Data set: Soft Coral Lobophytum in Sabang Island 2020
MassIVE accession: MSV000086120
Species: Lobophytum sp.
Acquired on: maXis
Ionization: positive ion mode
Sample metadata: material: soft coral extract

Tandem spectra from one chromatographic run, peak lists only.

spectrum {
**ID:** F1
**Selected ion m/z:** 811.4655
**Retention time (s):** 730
#m/z (Th);I(rel)
184.050;0.9
200.932;0.8
216.906;0.6
226.933;0.8
270.971;2.2
273.175;0.6
301.201;1.0
329.020;1.1
555.217;9.2
556.223;3.4
557.225;1.0
583.250;13.6
584.257;5.5
585.259;1.0
589.484;0.6
808.649;0.6
809.456;4.6
809.564;0.6
811.465;100.0
}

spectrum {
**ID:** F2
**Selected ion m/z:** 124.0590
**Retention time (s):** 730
#m/z (Th);I(rel)
65.997;4.0
83.026;42.5
84.017;6.2
106.036;4.8
107.029;5.9
124.059;100.0
}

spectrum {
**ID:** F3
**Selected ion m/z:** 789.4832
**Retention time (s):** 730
#m/z (Th);I(rel)
226.933;12.2
325.224;6.1
353.258;5.2
551.250;8.4
561.449;7.3
563.463;100.0
564.466;34.0
565.468;9.3
579.274;4.3
789.482;22.9
}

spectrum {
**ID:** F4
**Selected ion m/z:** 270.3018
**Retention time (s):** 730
#m/z (Th);I(rel)
83.050;1.5
100.080;2.0
102.097;2.3
184.187;4.5
186.200;35.1
187.204;5.0
226.235;16.6
227.238;3.8
230.124;2.2
268.250;3.2
270.302;100.0
}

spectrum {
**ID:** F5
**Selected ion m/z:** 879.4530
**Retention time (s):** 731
#m/z (Th);I(rel)
200.933;7.3
226.934;8.7
336.917;5.5
404.905;4.4
809.454;8.1
811.465;100.0
812.469;45.3
813.472;14.6
}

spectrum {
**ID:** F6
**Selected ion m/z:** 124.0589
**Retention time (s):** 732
#m/z (Th);I(rel)
62.893;1.8
79.020;4.2
80.014;3.7
83.026;31.4
84.023;3.2
91.026;1.8
106.035;2.2
107.040;7.9
108.027;2.5
122.067;15.2
124.059;100.0
}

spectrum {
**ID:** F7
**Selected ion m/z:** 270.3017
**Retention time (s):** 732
#m/z (Th);I(rel)
69.033;1.9
97.069;1.7
102.097;1.5
128.117;1.4
184.185;2.2
186.201;33.2
187.205;3.3
226.235;15.7
227.240;3.1
230.125;2.5
268.249;1.7
270.302;100.0
}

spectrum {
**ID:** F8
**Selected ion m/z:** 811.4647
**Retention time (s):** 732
#m/z (Th);I(rel)
90.944;2.1
158.940;4.2
184.052;4.2
200.934;12.5
226.935;11.4
242.912;2.3
270.970;2.2
301.203;1.5
310.917;2.1
336.917;15.4
362.914;3.5
378.914;2.0
404.908;5.6
430.904;2.5
446.899;1.4
472.898;2.5
514.899;2.1
540.889;1.5
555.219;9.0
556.224;1.9
556.468;3.6
583.250;13.7
584.256;4.9
585.256;1.6
608.879;2.1
809.452;12.2
809.562;1.4
811.466;100.0
}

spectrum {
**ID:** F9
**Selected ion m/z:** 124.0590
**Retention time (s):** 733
#m/z (Th);I(rel)
77.004;2.6
79.019;1.7
80.020;3.4
83.026;36.5
84.029;2.0
105.037;1.9
106.034;1.7
107.030;8.9
108.028;2.3
109.048;2.3
121.058;5.4
122.067;10.7
124.059;100.0
}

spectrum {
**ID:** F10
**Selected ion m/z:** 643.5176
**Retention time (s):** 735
#m/z (Th);I(rel)
95.053;5.2
97.069;4.5
121.071;4.1
126.005;5.4
133.073;4.1
135.089;4.6
256.250;4.0
262.238;62.2
263.243;12.7
264.254;63.0
265.258;12.0
280.251;46.0
281.254;8.7
334.300;5.3
500.480;93.9
501.482;36.6
502.494;81.7
503.499;27.1
518.491;94.5
519.495;44.3
520.506;100.0
521.509;20.2
627.524;4.5
640.553;4.0
}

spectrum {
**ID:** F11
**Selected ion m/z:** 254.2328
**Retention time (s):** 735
#m/z (Th);I(rel)
83.052;4.4
85.067;4.5
86.062;4.1
97.070;6.0
115.934;16.0
137.107;4.3
142.133;5.7
156.149;7.5
210.864;4.2
212.219;100.0
213.221;10.9
254.231;12.8
}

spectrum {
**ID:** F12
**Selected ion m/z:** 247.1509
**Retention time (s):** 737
#m/z (Th);I(rel)
107.029;7.1
116.942;4.8
118.946;7.9
124.059;100.0
125.063;10.5
135.944;17.3
137.961;4.7
148.063;34.0
165.092;12.8
}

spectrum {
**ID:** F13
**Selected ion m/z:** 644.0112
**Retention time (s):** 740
#m/z (Th);I(rel)
126.003;12.4
135.090;7.0
144.968;7.1
162.980;10.3
214.899;21.2
223.016;6.6
230.873;7.3
232.912;24.2
250.923;27.8
256.249;7.7
262.238;82.4
263.242;15.7
264.254;56.0
280.251;36.1
281.255;9.9
334.303;10.7
380.891;8.3
500.480;100.0
501.485;37.2
502.494;64.1
503.496;32.3
504.507;7.0
518.489;85.0
519.497;49.9
520.505;69.0
521.513;25.9
640.550;9.2
644.010;55.0
}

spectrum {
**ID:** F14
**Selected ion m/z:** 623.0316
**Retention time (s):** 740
#m/z (Th);I(rel)
289.927;4.1
331.943;6.7
351.950;4.9
373.956;3.2
393.963;16.1
413.971;7.8
415.966;9.7
455.982;13.6
457.978;4.1
475.990;14.1
477.986;24.8
540.003;69.9
541.006;6.7
558.015;22.6
623.032;100.0
}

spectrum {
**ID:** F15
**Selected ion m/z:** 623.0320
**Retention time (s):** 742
#m/z (Th);I(rel)
289.930;4.7
331.943;8.1
333.940;4.2
351.951;4.6
393.964;17.3
413.970;10.3
415.967;10.7
455.983;17.9
457.979;5.1
475.989;15.5
477.985;28.9
478.984;3.7
540.003;74.8
541.006;9.6
558.015;25.1
623.031;100.0
}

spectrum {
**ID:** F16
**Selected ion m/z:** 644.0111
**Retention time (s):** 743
#m/z (Th);I(rel)
95.052;5.7
162.976;5.1
204.871;5.8
214.897;18.6
230.872;13.5
232.913;13.9
250.924;20.0
256.245;5.8
260.882;5.3
262.238;22.1
262.911;7.0
264.256;25.3
280.252;20.8
281.255;5.7
292.872;5.3
318.858;5.6
325.200;5.8
336.873;6.1
466.841;7.0
500.482;29.4
501.473;18.4
502.497;29.1
503.492;11.1
518.490;34.2
519.498;25.6
520.508;26.9
521.524;6.3
644.010;100.0
}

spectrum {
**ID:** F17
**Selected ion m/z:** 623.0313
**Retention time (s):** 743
#m/z (Th);I(rel)
289.930;3.8
331.944;7.5
333.939;3.7
351.951;5.0
393.964;14.8
413.969;10.0
415.966;9.2
455.982;14.6
457.979;4.2
475.990;15.2
477.985;27.2
478.986;4.1
540.005;76.2
541.007;8.8
558.016;22.8
623.031;100.0
}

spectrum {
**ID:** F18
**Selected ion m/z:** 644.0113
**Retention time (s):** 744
#m/z (Th);I(rel)
121.077;5.0
188.900;5.7
192.890;4.6
214.901;8.6
230.877;4.9
232.915;13.5
248.887;11.6
250.924;5.3
262.238;18.7
262.910;6.6
264.259;10.7
266.899;11.3
280.250;15.0
296.901;5.7
325.199;5.5
327.222;5.3
339.186;4.9
341.200;4.3
431.909;4.6
473.696;4.5
500.477;25.1
501.482;6.7
502.489;17.2
503.496;8.1
518.494;27.1
520.511;12.9
521.510;4.2
644.011;100.0
}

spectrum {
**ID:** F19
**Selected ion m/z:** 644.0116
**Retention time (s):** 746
#m/z (Th);I(rel)
144.967;9.0
160.939;4.7
174.969;3.2
178.955;4.1
214.900;4.2
232.910;3.7
248.887;4.4
262.238;7.7
262.915;6.7
263.906;3.5
264.858;4.4
274.901;3.2
280.245;4.0
281.248;3.0
325.198;5.6
328.217;3.1
338.920;3.3
339.184;3.1
409.748;3.4
458.376;3.5
500.479;11.6
501.468;3.8
502.490;6.8
518.489;7.2
519.492;3.8
520.499;4.0
606.760;3.8
644.013;100.0
}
